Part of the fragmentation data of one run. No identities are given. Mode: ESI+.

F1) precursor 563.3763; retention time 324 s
| mz | Abund |
| ----- | ----- |
| 109.107 | 86 |
| 159.126 | 126 |
| 184.073 | 99 |
| 204.886 | 92 |
| 208.051 | 106 |
| 300.003 | 108 |
| 346.157 | 103 |
| 349.323 | 105 |
| 358.801 | 82 |
| 362.921 | 93 |
| 363.049 | 88 |
| 385.982 | 134 |
| 390.946 | 95 |
| 391.386 | 92 |
| 394.847 | 101 |
| 445.152 | 84 |
| 468.252 | 108 |
| 563.376 | 999 |

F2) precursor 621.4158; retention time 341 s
| mz | Abund |
| ----- | ----- |
| 121.090 | 98 |
| 129.105 | 199 |
| 148.125 | 143 |
| 231.248 | 115 |
| 314.905 | 98 |
| 339.682 | 104 |
| 359.132 | 106 |
| 376.978 | 195 |
| 411.227 | 117 |
| 411.929 | 115 |
| 431.077 | 213 |
| 445.240 | 92 |
| 484.836 | 106 |
| 491.071 | 104 |
| 504.264 | 92 |
| 603.572 | 98 |
| 613.103 | 113 |
| 621.416 | 999 |

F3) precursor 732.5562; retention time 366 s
| mz | Abund |
| ----- | ----- |
| 69.898 | 138 |
| 82.957 | 109 |
| 86.106 | 121 |
| 115.966 | 100 |
| 127.059 | 109 |
| 184.077 | 999 |
| 184.999 | 122 |
| 185.077 | 220 |
| 186.077 | 98 |
| 223.974 | 132 |
| 225.142 | 98 |
| 317.207 | 117 |
| 415.991 | 104 |
| 444.218 | 106 |
| 472.115 | 106 |
| 597.975 | 102 |
| 612.253 | 121 |
| 631.042 | 121 |

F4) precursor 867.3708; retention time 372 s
| mz | Abund |
| ----- | ----- |
| 101.081 | 33 |
| 129.850 | 26 |
| 185.127 | 26 |
| 392.170 | 28 |
| 433.384 | 27 |
| 453.027 | 27 |
| 453.166 | 999 |
| 454.172 | 213 |
| 454.271 | 30 |
| 455.171 | 139 |
| 455.229 | 24 |
| 456.176 | 57 |
| 524.270 | 25 |
| 561.056 | 25 |
| 569.293 | 25 |
| 613.228 | 28 |
| 647.138 | 29 |
| 726.161 | 25 |

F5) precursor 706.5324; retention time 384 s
| mz | Abund |
| ----- | ----- |
| 81.988 | 115 |
| 120.097 | 105 |
| 145.852 | 130 |
| 184.077 | 999 |
| 184.104 | 126 |
| 185.079 | 176 |
| 248.138 | 142 |
| 314.986 | 140 |
| 344.982 | 101 |
| 385.115 | 113 |
| 390.223 | 118 |
| 412.220 | 103 |
| 512.016 | 103 |
| 544.914 | 101 |
| 577.182 | 146 |
| 578.893 | 134 |
| 612.094 | 118 |
| 706.524 | 186 |

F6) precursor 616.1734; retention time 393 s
| mz | Abund |
| ----- | ----- |
| 164.923 | 146 |
| 239.092 | 133 |
| 295.065 | 120 |
| 347.236 | 170 |
| 372.891 | 120 |
| 420.360 | 118 |
| 437.119 | 124 |
| 437.198 | 214 |
| 442.974 | 135 |
| 485.073 | 120 |
| 493.652 | 133 |
| 509.197 | 157 |
| 557.159 | 338 |
| 558.162 | 476 |
| 558.242 | 122 |
| 598.144 | 194 |
| 614.174 | 279 |
| 616.170 | 999 |

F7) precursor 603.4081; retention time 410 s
| mz | Abund |
| ----- | ----- |
| 104.111 | 138 |
| 133.102 | 127 |
| 157.104 | 90 |
| 184.076 | 94 |
| 198.064 | 110 |
| 227.132 | 90 |
| 229.080 | 96 |
| 334.170 | 111 |
| 365.124 | 94 |
| 371.162 | 92 |
| 389.180 | 85 |
| 411.204 | 90 |
| 432.730 | 110 |
| 437.927 | 111 |
| 444.038 | 100 |
| 459.787 | 131 |
| 484.775 | 98 |
| 603.410 | 999 |

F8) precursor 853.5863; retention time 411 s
| mz | Abund |
| ----- | ----- |
| 118.101 | 120 |
| 121.105 | 81 |
| 146.986 | 94 |
| 174.120 | 86 |
| 175.138 | 107 |
| 186.074 | 121 |
| 209.001 | 102 |
| 267.217 | 102 |
| 339.306 | 84 |
| 525.272 | 87 |
| 604.101 | 84 |
| 641.345 | 87 |
| 651.560 | 82 |
| 704.396 | 79 |
| 789.461 | 95 |
| 850.354 | 86 |
| 850.629 | 82 |
| 853.580 | 999 |

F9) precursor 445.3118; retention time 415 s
| mz | Abund |
| ----- | ----- |
| 128.991 | 116 |
| 137.975 | 102 |
| 139.084 | 169 |
| 163.123 | 139 |
| 164.938 | 148 |
| 193.033 | 134 |
| 211.937 | 127 |
| 235.098 | 111 |
| 284.093 | 113 |
| 344.160 | 109 |
| 366.177 | 120 |
| 393.292 | 118 |
| 401.169 | 106 |
| 405.156 | 109 |
| 407.243 | 148 |
| 429.387 | 143 |
| 436.887 | 99 |
| 445.311 | 999 |

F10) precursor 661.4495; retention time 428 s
| mz | Abund |
| ----- | ----- |
| 123.064 | 108 |
| 205.262 | 99 |
| 213.146 | 87 |
| 247.207 | 95 |
| 330.120 | 99 |
| 331.121 | 76 |
| 336.952 | 95 |
| 343.195 | 106 |
| 363.171 | 78 |
| 367.194 | 78 |
| 416.181 | 94 |
| 484.251 | 87 |
| 600.369 | 80 |
| 603.402 | 94 |
| 617.169 | 76 |
| 644.571 | 76 |
| 659.637 | 80 |
| 661.452 | 999 |

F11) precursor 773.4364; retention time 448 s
| mz | Abund |
| ----- | ----- |
| 126.059 | 154 |
| 186.079 | 393 |
| 204.090 | 999 |
| 205.094 | 199 |
| 214.066 | 133 |
| 262.253 | 167 |
| 274.095 | 184 |
| 279.265 | 165 |
| 292.109 | 158 |
| 293.105 | 266 |
| 366.139 | 256 |
| 380.233 | 144 |
| 385.272 | 175 |
| 546.358 | 161 |
| 546.516 | 289 |
| 547.526 | 205 |
| 566.534 | 137 |
| 620.008 | 163 |

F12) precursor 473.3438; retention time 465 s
| mz | Abund |
| ----- | ----- |
| 121.072 | 52 |
| 135.047 | 37 |
| 155.014 | 37 |
| 167.069 | 37 |
| 170.122 | 38 |
| 172.955 | 45 |
| 173.085 | 38 |
| 184.079 | 34 |
| 215.147 | 44 |
| 224.129 | 48 |
| 314.141 | 44 |
| 329.311 | 37 |
| 337.215 | 34 |
| 352.116 | 37 |
| 366.338 | 50 |
| 371.182 | 35 |
| 457.284 | 37 |
| 473.345 | 999 |

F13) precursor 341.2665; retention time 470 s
| mz | Abund |
| ----- | ----- |
| 107.089 | 92 |
| 117.077 | 94 |
| 128.148 | 76 |
| 132.097 | 84 |
| 135.121 | 126 |
| 149.121 | 114 |
| 151.077 | 116 |
| 158.038 | 108 |
| 212.116 | 108 |
| 213.128 | 78 |
| 223.284 | 130 |
| 243.197 | 84 |
| 247.200 | 92 |
| 249.054 | 86 |
| 259.296 | 132 |
| 311.216 | 80 |
| 321.191 | 78 |
| 341.264 | 999 |

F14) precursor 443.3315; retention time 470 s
| mz | Abund |
| ----- | ----- |
| 84.089 | 98 |
| 97.110 | 105 |
| 107.091 | 90 |
| 112.055 | 95 |
| 125.101 | 103 |
| 165.093 | 168 |
| 171.931 | 110 |
| 181.119 | 108 |
| 191.135 | 91 |
| 195.121 | 127 |
| 231.213 | 90 |
| 237.953 | 105 |
| 242.135 | 144 |
| 242.290 | 97 |
| 266.950 | 95 |
| 297.203 | 112 |
| 307.249 | 97 |
| 443.332 | 999 |

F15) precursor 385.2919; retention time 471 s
| mz | Abund |
| ----- | ----- |
| 107.053 | 59 |
| 121.114 | 59 |
| 127.153 | 65 |
| 153.133 | 60 |
| 163.992 | 66 |
| 171.067 | 67 |
| 210.190 | 60 |
| 277.269 | 77 |
| 293.180 | 70 |
| 297.306 | 61 |
| 319.291 | 61 |
| 324.327 | 600 |
| 324.364 | 70 |
| 325.328 | 123 |
| 326.778 | 87 |
| 327.080 | 76 |
| 383.205 | 62 |
| 385.291 | 999 |

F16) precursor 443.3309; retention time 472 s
| mz | Abund |
| ----- | ----- |
| 79.065 | 148 |
| 169.089 | 150 |
| 185.013 | 145 |
| 194.118 | 268 |
| 209.884 | 159 |
| 212.128 | 138 |
| 213.113 | 161 |
| 216.092 | 143 |
| 223.097 | 141 |
| 234.153 | 143 |
| 275.082 | 157 |
| 341.142 | 138 |
| 359.170 | 150 |
| 367.196 | 194 |
| 374.839 | 157 |
| 415.333 | 138 |
| 421.212 | 152 |
| 443.332 | 999 |

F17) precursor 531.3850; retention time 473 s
| mz | Abund |
| ----- | ----- |
| 115.031 | 76 |
| 115.073 | 77 |
| 143.019 | 188 |
| 161.131 | 77 |
| 175.134 | 85 |
| 235.021 | 74 |
| 235.100 | 73 |
| 239.129 | 68 |
| 264.277 | 84 |
| 264.882 | 74 |
| 295.130 | 77 |
| 299.177 | 92 |
| 339.203 | 76 |
| 389.301 | 70 |
| 412.256 | 88 |
| 467.315 | 72 |
| 529.645 | 74 |
| 531.384 | 999 |

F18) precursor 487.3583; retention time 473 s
| mz | Abund |
| ----- | ----- |
| 107.091 | 73 |
| 195.138 | 53 |
| 199.106 | 83 |
| 239.092 | 84 |
| 240.091 | 63 |
| 242.277 | 63 |
| 244.246 | 77 |
| 247.019 | 57 |
| 261.220 | 68 |
| 263.054 | 58 |
| 272.835 | 55 |
| 424.241 | 73 |
| 441.311 | 72 |
| 468.360 | 69 |
| 477.229 | 63 |
| 485.244 | 55 |
| 485.336 | 59 |
| 487.359 | 999 |

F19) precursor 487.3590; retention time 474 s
| mz | Abund |
| ----- | ----- |
| 88.111 | 36 |
| 125.092 | 41 |
| 155.115 | 45 |
| 179.075 | 45 |
| 179.094 | 48 |
| 205.003 | 49 |
| 205.046 | 42 |
| 213.192 | 41 |
| 242.287 | 42 |
| 341.179 | 48 |
| 344.252 | 41 |
| 347.257 | 36 |
| 359.246 | 43 |
| 367.187 | 46 |
| 439.271 | 40 |
| 468.316 | 40 |
| 470.030 | 54 |
| 487.359 | 999 |

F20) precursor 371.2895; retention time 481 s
| mz | Abund |
| ----- | ----- |
| 50.937 | 84 |
| 95.093 | 183 |
| 99.055 | 110 |
| 107.095 | 72 |
| 108.088 | 69 |
| 109.107 | 133 |
| 119.095 | 152 |
| 136.118 | 302 |
| 137.104 | 146 |
| 138.109 | 89 |
| 142.094 | 74 |
| 155.113 | 82 |
| 155.194 | 67 |
| 182.122 | 104 |
| 200.130 | 239 |
| 324.326 | 999 |
| 325.327 | 460 |
| 326.330 | 168 |

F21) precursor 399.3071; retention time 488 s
| mz | Abund |
| ----- | ----- |
| 107.091 | 221 |
| 119.099 | 121 |
| 133.109 | 106 |
| 143.017 | 102 |
| 156.174 | 106 |
| 159.001 | 104 |
| 167.079 | 147 |
| 175.152 | 119 |
| 182.966 | 111 |
| 189.129 | 98 |
| 199.157 | 106 |
| 320.187 | 115 |
| 329.354 | 125 |
| 331.214 | 115 |
| 365.960 | 137 |
| 366.401 | 108 |
| 397.232 | 285 |
| 399.309 | 999 |

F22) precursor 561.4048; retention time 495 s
| mz | Abund |
| ----- | ----- |
| 87.051 | 442 |
| 104.114 | 458 |
| 108.093 | 518 |
| 115.079 | 831 |
| 125.003 | 503 |
| 137.110 | 458 |
| 175.135 | 778 |
| 193.149 | 541 |
| 233.173 | 999 |
| 239.236 | 434 |
| 265.147 | 434 |
| 293.169 | 465 |
| 304.255 | 472 |
| 425.817 | 564 |
| 479.340 | 541 |
| 501.335 | 808 |
| 501.530 | 488 |
| 502.325 | 686 |

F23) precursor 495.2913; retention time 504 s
| mz | Abund |
| ----- | ----- |
| 107.093 | 138 |
| 139.079 | 131 |
| 151.096 | 153 |
| 167.078 | 263 |
| 185.083 | 125 |
| 227.087 | 136 |
| 242.281 | 147 |
| 251.078 | 134 |
| 307.197 | 129 |
| 308.295 | 134 |
| 322.353 | 136 |
| 323.155 | 156 |
| 327.107 | 127 |
| 383.168 | 278 |
| 388.161 | 134 |
| 407.095 | 153 |
| 493.315 | 125 |
| 495.294 | 999 |

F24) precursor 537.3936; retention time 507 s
| mz | Abund |
| ----- | ----- |
| 105.060 | 85 |
| 121.103 | 54 |
| 123.089 | 49 |
| 140.066 | 56 |
| 144.017 | 73 |
| 162.059 | 47 |
| 184.079 | 63 |
| 190.128 | 51 |
| 191.127 | 51 |
| 232.963 | 52 |
| 265.145 | 47 |
| 289.178 | 61 |
| 361.215 | 52 |
| 431.837 | 49 |
| 439.026 | 57 |
| 459.280 | 57 |
| 524.252 | 64 |
| 537.394 | 999 |

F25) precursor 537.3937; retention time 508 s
| mz | Abund |
| ----- | ----- |
| 136.093 | 53 |
| 143.024 | 50 |
| 172.098 | 50 |
| 177.117 | 52 |
| 190.125 | 56 |
| 191.088 | 50 |
| 223.148 | 47 |
| 248.163 | 50 |
| 251.160 | 48 |
| 262.104 | 49 |
| 292.129 | 47 |
| 332.217 | 59 |
| 353.166 | 56 |
| 354.177 | 59 |
| 423.218 | 46 |
| 469.483 | 60 |
| 490.363 | 46 |
| 537.392 | 999 |

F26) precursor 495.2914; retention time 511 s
| mz | Abund |
| ----- | ----- |
| 93.065 | 157 |
| 95.058 | 134 |
| 95.094 | 132 |
| 97.069 | 132 |
| 123.085 | 141 |
| 139.082 | 172 |
| 165.135 | 132 |
| 167.075 | 633 |
| 168.084 | 153 |
| 183.911 | 132 |
| 184.072 | 196 |
| 185.083 | 658 |
| 198.112 | 136 |
| 323.148 | 186 |
| 381.150 | 308 |
| 435.271 | 484 |
| 493.279 | 250 |
| 495.292 | 999 |

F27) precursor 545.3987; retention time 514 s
| mz | Abund |
| ----- | ----- |
| 121.107 | 115 |
| 135.086 | 130 |
| 238.106 | 119 |
| 241.081 | 134 |
| 247.753 | 107 |
| 284.193 | 107 |
| 293.193 | 121 |
| 311.233 | 98 |
| 338.167 | 147 |
| 373.179 | 96 |
| 386.412 | 96 |
| 401.311 | 113 |
| 447.277 | 121 |
| 481.363 | 138 |
| 489.328 | 104 |
| 501.331 | 111 |
| 529.873 | 96 |
| 545.398 | 999 |

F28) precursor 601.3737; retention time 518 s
| mz | Abund |
| ----- | ----- |
| 107.056 | 126 |
| 117.099 | 89 |
| 149.065 | 161 |
| 159.086 | 173 |
| 161.082 | 181 |
| 163.115 | 458 |
| 219.176 | 106 |
| 267.123 | 999 |
| 268.129 | 167 |
| 323.185 | 902 |
| 324.190 | 366 |
| 415.173 | 198 |
| 416.179 | 209 |
| 433.180 | 111 |
| 505.343 | 120 |
| 527.306 | 234 |
| 528.302 | 111 |
| 583.364 | 95 |

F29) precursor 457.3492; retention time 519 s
| mz | Abund |
| ----- | ----- |
| 106.091 | 36 |
| 124.948 | 42 |
| 134.111 | 32 |
| 135.123 | 46 |
| 140.987 | 32 |
| 145.026 | 33 |
| 164.115 | 37 |
| 190.016 | 40 |
| 196.128 | 39 |
| 215.039 | 34 |
| 218.981 | 46 |
| 237.298 | 40 |
| 288.915 | 44 |
| 295.202 | 40 |
| 298.999 | 35 |
| 339.174 | 33 |
| 436.365 | 34 |
| 457.351 | 999 |

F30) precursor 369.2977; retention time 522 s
| mz | Abund |
| ----- | ----- |
| 111.122 | 82 |
| 124.092 | 62 |
| 137.139 | 75 |
| 150.859 | 57 |
| 156.089 | 74 |
| 184.176 | 81 |
| 187.152 | 68 |
| 196.125 | 83 |
| 200.129 | 72 |
| 265.293 | 59 |
| 277.147 | 58 |
| 323.125 | 63 |
| 324.325 | 441 |
| 324.372 | 84 |
| 325.328 | 112 |
| 331.254 | 78 |
| 367.327 | 126 |
| 369.298 | 999 |

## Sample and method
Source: Mus musculus
Instrument: maXis
Genotype: specific pathogen free
Sex: female
Method: extraction methanol-water (1:1); C18 positive ESI
Health: healthy
Extract: methanol-water (1:1)
Data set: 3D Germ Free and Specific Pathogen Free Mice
